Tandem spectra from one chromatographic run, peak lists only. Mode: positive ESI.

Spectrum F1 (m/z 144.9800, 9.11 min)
- Masse 62.9295 Int. 200
- Masse 103.9556 Int. 137
- Masse 121.9661 Int. 999
- Masse 144.9821 Int. 42

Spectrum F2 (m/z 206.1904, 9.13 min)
- Masse 113.9636 Int. 98
- Masse 115.9641 Int. 679
- Masse 116.0529 Int. 30
- Masse 116.9719 Int. 34
- Masse 131.9742 Int. 34
- Masse 133.9746 Int. 172
- Masse 165.9910 Int. 39
- Masse 184.0016 Int. 84
- Masse 206.1905 Int. 999

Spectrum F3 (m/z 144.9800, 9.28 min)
- Masse 62.9295 Int. 184
- Masse 103.9556 Int. 119
- Masse 121.9662 Int. 999
- Masse 144.9823 Int. 47

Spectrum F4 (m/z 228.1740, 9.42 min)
- Masse 67.9107 Int. 46
- Masse 176.8262 Int. 55
- Masse 228.1750 Int. 999

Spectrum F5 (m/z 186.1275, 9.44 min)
- Masse 60.9534 Int. 17
- Masse 88.0216 Int. 28
- Masse 97.0317 Int. 15
- Masse 120.9651 Int. 26
- Masse 121.9661 Int. 36
- Masse 122.9645 Int. 148
- Masse 186.1276 Int. 999

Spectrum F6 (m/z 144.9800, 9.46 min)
- Masse 62.9294 Int. 189
- Masse 103.9555 Int. 127
- Masse 121.9661 Int. 999
- Masse 144.9820 Int. 43

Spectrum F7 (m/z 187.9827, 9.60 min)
- Masse 59.9775 Int. 193
- Masse 108.9771 Int. 232
- Masse 148.1127 Int. 410
- Masse 149.0237 Int. 999
- Masse 161.9356 Int. 211

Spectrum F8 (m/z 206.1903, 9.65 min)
- Masse 115.9641 Int. 480
- Masse 133.9747 Int. 108
- Masse 165.9909 Int. 45
- Masse 184.0014 Int. 50
- Masse 206.1904 Int. 999

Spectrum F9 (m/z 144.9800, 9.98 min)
- Masse 62.9295 Int. 183
- Masse 103.9556 Int. 125
- Masse 121.9662 Int. 999

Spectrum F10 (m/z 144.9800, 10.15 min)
- Masse 62.9294 Int. 179
- Masse 103.9555 Int. 111
- Masse 121.9661 Int. 999

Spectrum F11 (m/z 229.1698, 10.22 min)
- Masse 74.0586 Int. 62
- Masse 93.0159 Int. 72
- Masse 143.0108 Int. 70
- Masse 169.1422 Int. 64
- Masse 229.1698 Int. 999

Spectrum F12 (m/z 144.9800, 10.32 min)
- Masse 62.9295 Int. 192
- Masse 103.9557 Int. 124
- Masse 121.9661 Int. 999
- Masse 144.9824 Int. 44

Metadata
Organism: Rattus
Mass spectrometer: Q Exactive
Preparation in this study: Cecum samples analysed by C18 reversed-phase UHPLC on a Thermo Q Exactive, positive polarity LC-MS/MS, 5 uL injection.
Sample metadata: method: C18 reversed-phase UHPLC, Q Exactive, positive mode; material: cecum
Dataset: SEED - Rat Cecum
Keywords: SEED, CMI, rat, cecum
